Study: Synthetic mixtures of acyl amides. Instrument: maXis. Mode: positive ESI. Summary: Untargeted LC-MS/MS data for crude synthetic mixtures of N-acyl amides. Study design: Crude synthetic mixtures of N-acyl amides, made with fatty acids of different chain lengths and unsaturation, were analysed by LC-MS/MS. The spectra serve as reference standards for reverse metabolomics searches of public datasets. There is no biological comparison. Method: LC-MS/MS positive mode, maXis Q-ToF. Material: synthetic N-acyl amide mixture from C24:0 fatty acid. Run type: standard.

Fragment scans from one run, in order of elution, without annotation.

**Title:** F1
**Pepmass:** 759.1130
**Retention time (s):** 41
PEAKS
[121.0640,44]
[122.0677,5]
[138.0913,9]
[540.0134,7]
[622.0294,100]
[623.0272,15]
[624.0277,6]

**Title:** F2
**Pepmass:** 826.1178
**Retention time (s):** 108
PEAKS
[188.0699,35]
[205.0981,15]
[622.0279,100]
[623.0326,13]

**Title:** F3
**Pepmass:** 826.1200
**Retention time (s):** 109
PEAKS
[188.0704,31]
[189.0721,5]
[205.0965,16]
[622.0275,100]
[623.0323,16]

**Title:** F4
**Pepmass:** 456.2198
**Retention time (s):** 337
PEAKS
[144.0802,87]
[145.0819,10]
[157.0763,5]
[171.0900,4]
[184.0876,8]
[196.0869,95]
[197.0889,16]
[300.1484,5]
[313.1444,100]
[314.1485,12]
[327.1612,8]
[339.1583,27]
[340.1634,5]
[456.2185,61]

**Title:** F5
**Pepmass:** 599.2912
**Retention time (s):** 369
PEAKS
[144.0818,12]
[210.1029,16]
[211.1046,6]
[325.1472,6]
[339.1591,24]
[340.1597,4]
[351.1638,4]
[456.2173,89]
[457.2253,24]
[458.2204,5]
[482.2287,10]
[599.2928,100]

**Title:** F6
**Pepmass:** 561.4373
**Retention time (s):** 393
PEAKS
[95.0590,44]
[112.0867,20]
[183.0571,5]
[446.3733,22]
[464.3865,11]
[561.4395,100]

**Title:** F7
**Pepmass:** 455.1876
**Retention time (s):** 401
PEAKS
[144.0813,75]
[197.0702,40]
[209.0718,12]
[223.0885,7]
[269.1102,15]
[271.1213,6]
[297.0996,7]
[298.1340,5]
[312.1198,5]
[313.1190,5]
[314.1252,12]
[326.1263,7]
[338.1299,100]
[339.1322,23]
[340.1431,19]
[453.1713,19]

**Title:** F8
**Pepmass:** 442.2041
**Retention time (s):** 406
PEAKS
[93.0694,5]
[123.0840,6]
[137.0576,4]
[144.0805,100]
[145.0834,7]
[205.0629,5]
[298.1222,17]
[299.1297,38]
[300.1334,12]
[311.1252,12]
[442.2039,25]

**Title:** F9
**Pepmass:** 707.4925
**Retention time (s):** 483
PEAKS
[123.0416,3]
[197.0788,2]
[207.0986,2]
[223.0920,2]
[235.1313,2]
[237.1100,1]
[293.1749,2]
[309.1664,2]
[353.1605,1]
[707.4921,100]

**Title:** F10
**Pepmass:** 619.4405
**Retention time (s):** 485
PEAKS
[177.1054,1]
[209.0809,1]
[245.9393,1]
[290.9237,1]
[331.9496,1]
[351.9608,1]
[393.9659,2]
[413.9790,2]
[415.9734,1]
[416.9560,1]
[455.9839,1]
[475.9967,2]
[477.9900,6]
[540.0047,12]
[541.0069,2]
[558.0140,3]
[559.0134,1]
[619.4401,100]

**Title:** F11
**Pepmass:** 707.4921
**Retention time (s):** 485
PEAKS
[123.0428,2]
[137.0572,2]
[195.1010,1]
[235.0923,2]
[293.1367,1]
[439.2970,2]
[707.4935,100]

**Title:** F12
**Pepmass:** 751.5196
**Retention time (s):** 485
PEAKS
[137.0547,3]
[281.1321,3]
[295.1545,4]
[751.5191,100]

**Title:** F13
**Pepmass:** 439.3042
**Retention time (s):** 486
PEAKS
[109.0655,2]
[124.0481,2]
[137.0577,3]
[179.0694,3]
[181.0855,2]
[379.2819,49]
[380.2857,15]
[381.2899,2]
[437.2480,2]
[439.3038,100]

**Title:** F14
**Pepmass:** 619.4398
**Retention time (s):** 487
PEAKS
[186.9614,1]
[209.0784,1]
[269.9380,1]
[289.9455,1]
[292.9252,1]
[331.9490,1]
[351.9588,1]
[393.9714,3]
[413.9758,2]
[415.9690,1]
[416.9561,1]
[455.9869,2]
[475.9939,3]
[477.9906,2]
[540.0054,11]
[541.0131,1]
[558.0220,4]
[619.4404,100]

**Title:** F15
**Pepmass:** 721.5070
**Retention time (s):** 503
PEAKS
[123.0824,2]
[137.0563,3]
[209.0777,3]
[237.1082,2]
[253.1430,2]
[267.1137,3]
[719.4138,2]
[721.5073,100]

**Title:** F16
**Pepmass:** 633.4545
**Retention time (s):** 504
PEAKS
[263.1140,2]
[281.1151,1]
[631.2906,1]
[631.4076,1]
[631.4794,2]
[633.4556,100]

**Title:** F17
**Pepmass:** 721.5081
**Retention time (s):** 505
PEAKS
[137.0568,3]
[179.1062,3]
[181.0791,3]
[193.0805,4]
[197.0746,3]
[211.0916,3]
[265.1040,3]
[721.5034,100]

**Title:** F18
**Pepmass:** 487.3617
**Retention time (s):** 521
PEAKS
[121.0636,4]
[123.0432,3]
[123.0782,4]
[193.0842,3]
[209.0813,4]
[484.4226,30]
[485.4258,33]
[487.3626,100]

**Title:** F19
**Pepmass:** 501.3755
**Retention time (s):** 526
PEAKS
[95.0626,4]
[110.0713,9]
[123.0412,7]
[156.0754,16]
[181.0810,10]
[237.1099,4]
[255.1166,5]
[309.1741,4]
[501.3760,100]

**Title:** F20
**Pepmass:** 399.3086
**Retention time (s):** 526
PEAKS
[109.1005,6]
[123.0798,11]
[209.0763,14]
[399.3100,100]

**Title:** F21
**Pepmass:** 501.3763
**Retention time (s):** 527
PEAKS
[110.0697,10]
[121.0604,3]
[123.0397,7]
[138.0608,3]
[156.0766,7]
[165.0494,4]
[197.0777,4]
[237.1095,6]
[253.0975,4]
[499.3845,6]
[501.3767,100]

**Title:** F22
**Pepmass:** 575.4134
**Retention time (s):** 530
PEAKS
[123.0793,8]
[181.0796,4]
[193.1227,4]
[197.0731,4]
[209.0784,3]
[211.0927,6]
[237.1085,4]
[251.1226,3]
[267.1248,5]
[515.4004,4]
[573.2999,3]
[573.4124,12]
[575.4127,100]

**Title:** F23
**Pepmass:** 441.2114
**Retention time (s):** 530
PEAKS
[95.0841,11]
[121.0630,6]
[123.0390,7]
[125.0591,5]
[130.0503,5]
[137.0600,10]
[137.1005,5]
[181.0841,13]
[193.0799,5]
[197.0840,6]
[209.0800,7]
[368.3912,5]
[422.4370,100]
[423.4377,16]
[424.4389,5]
[439.4652,26]

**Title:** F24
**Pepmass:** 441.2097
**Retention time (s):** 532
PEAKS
[95.0861,12]
[97.1020,7]
[123.0407,14]
[123.0817,6]
[148.0595,10]
[179.0647,7]
[181.0838,11]
[193.0821,8]
[195.0999,9]
[221.1141,9]
[237.1086,8]
[267.1153,6]
[422.4354,100]
[423.4409,36]
[424.4374,7]
[439.2526,6]
[439.4644,32]

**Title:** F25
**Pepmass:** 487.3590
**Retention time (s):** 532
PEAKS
[84.0801,3]
[123.0813,7]
[156.0697,3]
[179.1060,4]
[181.0804,4]
[197.0773,4]
[484.4259,13]
[485.4269,16]
[487.3614,100]

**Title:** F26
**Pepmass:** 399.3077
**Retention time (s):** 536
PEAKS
[115.0734,4]
[123.0420,12]
[207.0985,5]
[209.0764,7]
[237.1086,6]
[397.2935,6]
[399.3090,100]

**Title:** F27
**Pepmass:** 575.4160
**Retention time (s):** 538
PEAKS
[137.0580,4]
[181.0817,3]
[195.1005,6]
[197.0796,4]
[223.0924,4]
[237.1064,4]
[281.1011,3]
[501.3899,4]
[573.4099,10]
[575.4141,100]

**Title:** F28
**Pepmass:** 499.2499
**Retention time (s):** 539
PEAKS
[123.0411,100]
[123.0783,31]
[137.0556,39]
[144.0793,29]
[181.0830,45]
[195.0958,26]
[197.0786,22]
[223.0908,41]
[228.1150,19]
[237.1090,30]
[269.1394,25]
[295.1521,18]
[355.1348,18]
[369.2038,23]
[496.5196,32]

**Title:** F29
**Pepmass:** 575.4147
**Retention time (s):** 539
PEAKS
[122.0310,2]
[123.0437,3]
[137.0559,5]
[193.0851,3]
[197.0804,2]
[235.1302,3]
[237.1101,3]
[241.0306,2]
[251.1293,2]
[255.1249,3]
[265.1015,2]
[293.1672,2]
[295.1521,3]
[326.1656,2]
[499.3764,3]
[573.3953,18]
[575.4133,100]

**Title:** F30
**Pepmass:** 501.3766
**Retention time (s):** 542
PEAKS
[110.0703,4]
[123.0420,4]
[125.0195,4]
[137.0576,4]
[156.0746,4]
[197.0772,6]
[237.1094,3]
[351.1526,4]
[499.2537,4]
[501.3783,100]

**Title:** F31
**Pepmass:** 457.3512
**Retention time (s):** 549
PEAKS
[95.0601,7]
[95.0859,4]
[112.0880,5]
[123.0394,8]
[125.0229,4]
[130.0494,3]
[137.0574,4]
[164.0796,7]
[239.1297,4]
[255.1219,4]
[258.3162,4]
[267.1185,5]
[295.1511,3]
[457.3499,100]

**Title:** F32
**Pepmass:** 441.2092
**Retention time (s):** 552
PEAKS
[121.0638,22]
[123.0414,27]
[123.0791,11]
[137.0589,12]
[177.0893,14]
[181.0855,26]
[193.0860,11]
[197.0789,23]
[209.0752,22]
[223.0958,17]
[237.1115,12]
[293.1713,11]
[295.1493,20]
[311.1474,24]
[422.4377,100]
[423.4395,22]
[439.2382,16]
[439.4610,44]

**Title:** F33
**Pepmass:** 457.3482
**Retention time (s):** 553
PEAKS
[112.0868,5]
[121.0629,4]
[123.0421,8]
[125.0194,5]
[137.0569,6]
[163.0710,4]
[165.0511,6]
[179.0686,5]
[193.0828,4]
[195.1006,6]
[237.1082,7]
[253.1378,4]
[455.3299,4]
[457.3498,100]

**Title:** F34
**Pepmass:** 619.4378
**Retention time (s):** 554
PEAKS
[123.0401,4]
[179.0646,4]
[193.0811,4]
[263.1561,5]
[281.1325,4]
[331.9552,6]
[341.1660,4]
[393.9647,7]
[413.9794,6]
[415.9753,5]
[455.9870,9]
[475.9956,7]
[477.9946,10]
[540.0073,42]
[541.0084,5]
[558.0181,20]
[617.4585,12]
[619.4380,100]

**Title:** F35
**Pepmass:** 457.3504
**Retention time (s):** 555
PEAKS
[95.0618,6]
[112.0857,7]
[123.0431,6]
[123.0823,4]
[137.0571,3]
[179.1091,3]
[181.0834,6]
[183.0642,5]
[193.0823,3]
[197.0810,5]
[209.0788,4]
[251.0871,3]
[261.1270,3]
[271.1236,3]
[326.1632,3]
[455.2238,3]
[455.3371,16]
[457.3506,100]

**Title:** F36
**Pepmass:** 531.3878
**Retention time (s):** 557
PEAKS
[123.0399,11]
[163.0717,3]
[179.0673,2]
[179.1015,2]
[197.0779,4]
[255.1182,4]
[269.1401,3]
[323.1462,3]
[346.0492,2]
[473.3405,3]
[473.4026,2]
[529.3420,5]
[529.4224,10]
[531.3878,100]

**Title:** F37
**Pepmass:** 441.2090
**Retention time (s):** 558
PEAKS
[121.0607,15]
[123.0415,65]
[123.0802,19]
[137.0550,17]
[164.0803,16]
[177.0890,15]
[181.0853,30]
[197.0743,23]
[209.0791,28]
[223.0940,27]
[237.1103,24]
[253.1079,21]
[267.1204,15]
[422.4368,100]
[423.4371,46]
[439.1950,21]
[439.2323,33]
[439.4653,23]

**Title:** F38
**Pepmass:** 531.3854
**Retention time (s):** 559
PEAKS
[120.0819,2]
[123.0442,3]
[124.0451,2]
[137.0967,2]
[155.0707,3]
[181.0801,3]
[195.1003,3]
[221.0924,2]
[473.3262,2]
[529.3401,2]
[529.3816,4]
[529.4122,6]
[531.3875,100]

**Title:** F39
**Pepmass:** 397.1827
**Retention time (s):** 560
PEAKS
[97.0649,36]
[123.0401,74]
[125.0217,40]
[181.0826,52]
[193.0836,54]
[205.0838,45]
[209.0772,100]
[365.1617,34]
[395.2541,37]

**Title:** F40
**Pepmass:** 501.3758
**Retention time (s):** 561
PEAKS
[121.0596,3]
[123.0431,5]
[131.0885,4]
[181.0826,3]
[195.0978,4]
[197.0781,6]
[203.1067,3]
[211.0969,3]
[221.1130,3]
[223.0889,3]
[237.1099,3]
[239.0850,3]
[239.1200,3]
[253.1401,5]
[293.1598,3]
[499.2649,3]
[499.3641,6]
[501.3763,100]

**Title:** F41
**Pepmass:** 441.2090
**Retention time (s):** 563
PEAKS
[123.0421,47]
[125.0193,33]
[137.0579,49]
[179.0684,30]
[179.1046,26]
[195.0997,27]
[197.0784,61]
[209.0765,41]
[211.0936,28]
[237.1083,51]
[267.1252,40]
[293.1365,26]
[295.1544,28]
[381.1901,30]
[422.4419,100]
[423.4364,55]
[439.2271,51]
[439.4579,28]

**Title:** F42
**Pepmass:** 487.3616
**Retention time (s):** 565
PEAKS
[121.0634,6]
[122.0665,3]
[123.0400,4]
[123.0809,2]
[165.0491,2]
[166.0545,2]
[178.1315,2]
[183.0580,2]
[197.0752,3]
[209.0747,3]
[211.0921,3]
[255.1184,2]
[424.3786,3]
[484.4215,2]
[485.1970,2]
[485.3409,2]
[485.4268,2]
[487.3619,100]

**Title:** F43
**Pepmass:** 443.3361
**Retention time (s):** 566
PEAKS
[122.0319,2]
[123.0408,6]
[123.0813,3]
[137.0574,3]
[139.0749,3]
[179.0697,3]
[181.0838,4]
[197.0808,3]
[223.0930,2]
[237.1132,3]
[251.1271,4]
[253.1038,5]
[255.1188,2]
[277.1759,2]
[309.1738,4]
[441.2290,3]
[441.3171,3]
[443.3345,100]

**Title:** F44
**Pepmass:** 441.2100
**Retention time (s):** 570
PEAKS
[95.0848,25]
[121.0627,34]
[123.0420,44]
[137.0565,41]
[181.0819,19]
[183.0641,20]
[193.0812,26]
[197.0794,28]
[207.0916,18]
[209.0792,21]
[237.1113,43]
[251.1265,22]
[255.1216,15]
[267.1166,28]
[293.1374,14]
[295.1571,29]
[422.4352,100]
[439.4673,32]

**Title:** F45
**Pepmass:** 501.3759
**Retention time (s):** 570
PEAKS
[120.0790,3]
[123.0409,3]
[137.0575,3]
[156.0806,3]
[164.0828,5]
[166.0549,3]
[166.0902,4]
[181.0845,9]
[188.0712,5]
[193.0839,3]
[197.0779,3]
[209.0769,3]
[237.1093,3]
[253.1441,3]
[295.1504,5]
[309.1365,3]
[499.3947,7]
[501.3755,100]

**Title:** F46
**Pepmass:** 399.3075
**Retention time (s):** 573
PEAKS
[97.0648,4]
[139.0755,6]
[183.0628,3]
[193.0857,4]
[207.1053,5]
[209.0769,11]
[237.1091,4]
[240.2291,4]
[265.1046,6]
[397.1783,4]
[397.2189,4]
[399.3079,100]

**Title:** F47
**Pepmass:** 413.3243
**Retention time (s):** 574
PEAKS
[86.0618,7]
[86.0966,16]
[95.0462,5]
[123.0398,7]
[132.1025,13]
[138.0644,4]
[205.0824,7]
[209.0784,8]
[211.0928,4]
[221.1155,4]
[237.1106,6]
[255.1202,5]
[283.1143,6]
[413.3235,100]

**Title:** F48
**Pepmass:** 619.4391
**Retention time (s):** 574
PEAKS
[123.0411,8]
[153.0510,4]
[197.0773,6]
[295.1524,4]
[313.1600,4]
[329.1588,4]
[331.9540,5]
[393.9747,5]
[413.9731,4]
[415.9694,4]
[475.9882,5]
[477.9909,10]
[540.0079,29]
[558.0198,7]
[560.4741,4]
[617.3770,4]
[617.4443,6]
[619.4398,100]

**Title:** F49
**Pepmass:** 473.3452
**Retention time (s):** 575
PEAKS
[88.0411,3]
[121.0650,13]
[123.0428,9]
[138.0962,3]
[165.0874,3]
[181.0807,3]
[197.0773,3]
[209.0758,5]
[253.1082,3]
[267.1221,3]
[319.2275,3]
[471.2882,3]
[471.3652,5]
[473.3447,100]

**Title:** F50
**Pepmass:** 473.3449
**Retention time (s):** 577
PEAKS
[121.0638,12]
[123.0413,7]
[137.0565,4]
[181.0837,5]
[193.0840,5]
[197.0784,7]
[207.0960,3]
[209.0790,6]
[251.1225,5]
[267.1215,3]
[417.3724,11]
[418.3730,5]
[470.3469,5]
[471.3412,4]
[473.3449,100]

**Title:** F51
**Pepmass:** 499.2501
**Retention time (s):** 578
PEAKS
[84.0809,100]
[123.0408,77]
[137.0577,43]
[144.0792,94]
[147.1112,46]
[162.0743,26]
[179.0689,29]
[179.1049,30]
[181.0818,83]
[195.0988,27]
[197.0760,41]
[209.0783,30]
[223.0929,67]
[237.1060,34]
[253.1370,24]
[369.1853,28]
[497.2688,49]
[497.4698,63]

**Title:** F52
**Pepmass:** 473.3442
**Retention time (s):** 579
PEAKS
[121.0632,9]
[123.0412,12]
[123.0794,4]
[179.0657,4]
[181.0830,4]
[193.0871,3]
[197.0788,9]
[255.1172,4]
[267.1209,3]
[305.1336,8]
[361.1963,18]
[362.1964,4]
[417.2603,4]
[417.3669,9]
[470.3479,6]
[471.2258,4]
[471.3196,6]
[473.3442,100]

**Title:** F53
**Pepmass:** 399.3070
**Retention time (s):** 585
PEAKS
[121.0612,2]
[123.0430,7]
[179.1007,3]
[181.0838,3]
[193.0786,5]
[197.0785,3]
[209.0759,7]
[237.1116,3]
[255.1228,5]
[397.1888,5]
[397.2905,4]
[399.3075,100]

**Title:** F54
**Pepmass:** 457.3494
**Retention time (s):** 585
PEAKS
[113.0557,4]
[120.0795,5]
[123.0408,6]
[137.0592,3]
[177.0857,3]
[179.0688,5]
[181.0813,5]
[183.0635,3]
[193.0835,4]
[211.0959,4]
[223.0865,3]
[235.0527,7]
[237.1130,3]
[255.1187,5]
[261.1285,3]
[291.1161,10]
[347.1780,14]
[457.3493,100]

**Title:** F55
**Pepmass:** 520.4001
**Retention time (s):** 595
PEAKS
[123.0409,7]
[136.0748,10]
[147.0445,3]
[151.0460,8]
[152.0322,9]
[165.0542,10]
[169.0587,9]
[170.0407,14]
[181.0846,3]
[182.0815,10]
[277.1441,3]
[295.1541,2]
[363.1832,3]
[502.3837,3]
[517.3721,39]
[518.3760,23]
[518.4561,3]
[520.4018,100]

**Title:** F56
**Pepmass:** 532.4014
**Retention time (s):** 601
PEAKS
[136.0424,36]
[182.0477,100]
[183.0506,8]
[184.0442,4]

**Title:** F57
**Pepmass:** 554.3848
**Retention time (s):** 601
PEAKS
[123.0403,11]
[137.0584,5]
[138.0532,5]
[179.0660,3]
[184.0598,9]
[197.0750,3]
[204.0295,27]
[209.0799,5]
[221.1134,3]
[223.0950,3]
[237.1121,4]
[251.0919,3]
[265.1051,3]
[277.1417,3]
[309.1347,3]
[323.1451,3]
[551.5007,3]
[554.3848,100]

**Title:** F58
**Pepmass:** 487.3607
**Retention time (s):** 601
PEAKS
[116.0340,2]
[123.0423,2]
[134.0443,4]
[137.0568,2]
[181.0877,2]
[182.0855,1]
[193.0833,1]
[197.0836,1]
[209.0784,3]
[251.1241,1]
[265.1052,1]
[267.1171,2]
[281.1361,1]
[484.4134,2]
[485.2476,1]
[485.2789,1]
[485.4215,1]
[487.3600,100]

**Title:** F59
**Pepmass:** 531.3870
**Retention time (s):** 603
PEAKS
[114.0536,2]
[121.0634,2]
[123.0413,3]
[136.0430,4]
[137.0572,2]
[179.0675,2]
[181.0833,1]
[182.0469,13]
[193.0840,1]
[197.0785,2]
[209.0815,1]
[223.0945,1]
[281.1333,1]
[335.1476,1]
[431.2729,1]
[529.3672,2]
[529.4281,3]
[531.3869,100]

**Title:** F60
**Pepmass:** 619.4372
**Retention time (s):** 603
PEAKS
[123.0410,5]
[179.0732,3]
[197.0797,2]
[206.0255,5]
[223.0537,11]
[225.0768,3]
[237.1062,3]
[252.0331,11]
[269.0592,30]
[270.0651,2]
[331.9558,3]
[393.9678,4]
[477.9872,5]
[540.0057,12]
[558.0139,4]
[617.4217,4]
[617.4656,4]
[619.4402,100]

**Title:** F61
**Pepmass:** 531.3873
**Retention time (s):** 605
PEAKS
[119.0474,2]
[121.0606,2]
[123.0423,5]
[136.0755,27]
[137.0572,2]
[137.0789,3]
[147.0433,3]
[165.0544,21]
[166.0580,4]
[181.0853,2]
[182.0501,3]
[182.0810,20]
[183.0862,3]
[197.0782,2]
[237.1089,2]
[529.3615,2]
[529.4233,2]
[531.3871,100]

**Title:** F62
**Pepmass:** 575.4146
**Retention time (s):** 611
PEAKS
[137.0553,2]
[179.0655,2]
[181.0840,4]
[191.0666,2]
[203.0850,2]
[209.0786,3]
[211.0966,2]
[221.0910,3]
[222.0950,2]
[223.0929,2]
[239.1274,2]
[255.1245,2]
[311.1470,2]
[515.4495,2]
[572.4698,2]
[573.4086,3]
[573.4858,3]
[575.4121,100]

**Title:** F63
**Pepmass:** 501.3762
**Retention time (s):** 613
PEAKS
[123.0399,4]
[123.0816,2]
[137.0577,5]
[148.0601,3]
[163.0728,2]
[179.0665,3]
[181.0813,5]
[195.1025,2]
[197.0780,3]
[235.1301,2]
[237.1105,3]
[237.1500,2]
[277.1022,2]
[319.1342,2]
[499.2522,3]
[499.2905,2]
[499.3681,3]
[501.3767,100]

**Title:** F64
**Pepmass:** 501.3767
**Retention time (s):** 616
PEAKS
[123.0398,5]
[130.0505,4]
[137.0592,3]
[144.0794,2]
[181.0860,6]
[182.0873,3]
[193.0836,2]
[195.0992,3]
[197.0771,3]
[209.0799,3]
[223.0955,2]
[237.1086,3]
[251.1257,2]
[255.1224,3]
[295.1547,2]
[341.1563,2]
[499.3658,4]
[501.3760,100]

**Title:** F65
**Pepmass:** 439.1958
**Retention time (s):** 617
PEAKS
[116.0695,46]
[121.0610,24]
[123.0409,100]
[137.0563,47]
[163.0717,26]
[179.1055,26]
[181.0824,30]
[193.0820,22]
[195.1005,47]
[197.1156,22]
[209.0782,39]
[221.1179,20]
[235.1275,24]
[237.1101,33]
[267.1161,27]
[307.1473,22]
[422.4349,47]
[437.2224,37]

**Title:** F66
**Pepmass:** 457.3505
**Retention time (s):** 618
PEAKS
[106.0504,3]
[112.0841,2]
[123.0418,5]
[137.0551,3]
[179.1052,2]
[181.0841,2]
[183.0628,3]
[193.0813,3]
[197.0766,4]
[209.0816,3]
[237.1207,2]
[239.0865,3]
[253.1062,2]
[255.1206,2]
[311.1785,2]
[329.1616,3]
[455.2263,3]
[457.3504,100]

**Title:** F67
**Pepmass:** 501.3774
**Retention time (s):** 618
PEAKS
[123.0413,6]
[130.0526,2]
[137.0551,2]
[177.0889,2]
[179.0696,3]
[179.1042,2]
[193.0859,2]
[195.0990,3]
[197.0754,3]
[235.1281,3]
[237.1104,4]
[251.1241,3]
[255.1162,2]
[267.1230,2]
[498.4244,2]
[499.3116,2]
[499.3734,3]
[501.3757,100]

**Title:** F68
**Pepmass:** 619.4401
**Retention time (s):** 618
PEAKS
[121.0622,2]
[123.0429,5]
[140.0762,2]
[153.0542,2]
[209.0784,3]
[211.0915,3]
[237.1125,3]
[331.9527,2]
[338.3440,3]
[355.3659,2]
[393.9713,2]
[413.9749,2]
[477.9868,4]
[540.0032,9]
[558.0210,2]
[617.3670,2]
[617.4381,4]
[619.4402,100]

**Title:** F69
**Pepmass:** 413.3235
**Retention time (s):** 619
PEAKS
[121.0639,3]
[123.0424,7]
[123.0815,3]
[123.1189,3]
[137.0566,4]
[163.0693,2]
[179.1040,2]
[181.0816,8]
[183.0631,4]
[191.1063,3]
[209.0803,5]
[223.0940,3]
[237.1099,5]
[255.1247,3]
[411.2889,4]
[413.3241,100]

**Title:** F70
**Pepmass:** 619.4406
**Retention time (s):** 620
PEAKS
[123.0414,5]
[163.0732,3]
[181.0857,2]
[191.0707,2]
[193.0808,3]
[209.0807,3]
[237.1075,3]
[277.1396,2]
[338.3417,3]
[355.3653,3]
[413.9734,2]
[470.3593,3]
[477.9822,3]
[540.0059,9]
[616.5105,3]
[617.4254,4]
[617.4737,6]
[619.4387,100]

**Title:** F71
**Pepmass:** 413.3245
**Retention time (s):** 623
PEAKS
[109.1030,2]
[121.0607,2]
[123.0414,2]
[181.0895,2]
[197.0799,2]
[197.1159,2]
[209.0765,5]
[223.0967,4]
[237.1076,3]
[251.0906,2]
[253.1042,2]
[255.1230,3]
[277.1392,2]
[413.3244,100]

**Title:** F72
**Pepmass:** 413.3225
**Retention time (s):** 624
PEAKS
[80.9471,2]
[123.0413,9]
[139.0758,3]
[181.0835,3]
[195.0988,2]
[209.0778,7]
[211.0957,2]
[217.1044,3]
[223.0949,5]
[225.0768,3]
[237.1077,3]
[255.1171,4]
[411.1959,3]
[411.3125,3]
[413.3237,100]

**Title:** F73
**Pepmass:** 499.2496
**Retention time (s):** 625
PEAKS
[123.0403,100]
[130.0492,27]
[137.0564,40]
[144.0778,61]
[163.0726,25]
[181.0823,85]
[183.0611,42]
[193.0831,48]
[197.0770,32]
[209.0769,58]
[221.1134,29]
[223.0944,40]
[235.1293,28]
[237.1088,28]
[253.1040,36]
[267.1219,29]
[295.1524,28]
[497.2365,35]

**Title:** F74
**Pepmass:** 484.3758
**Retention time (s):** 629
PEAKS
[123.0423,5]
[163.0762,1]
[177.0867,1]
[179.0676,2]
[181.0849,3]
[195.0992,1]
[197.0773,3]
[209.0814,2]
[221.1176,2]
[223.0950,2]
[235.1282,2]
[237.1091,3]
[255.1222,2]
[277.1389,1]
[293.1732,1]
[295.1526,2]
[351.1795,1]
[484.3756,100]
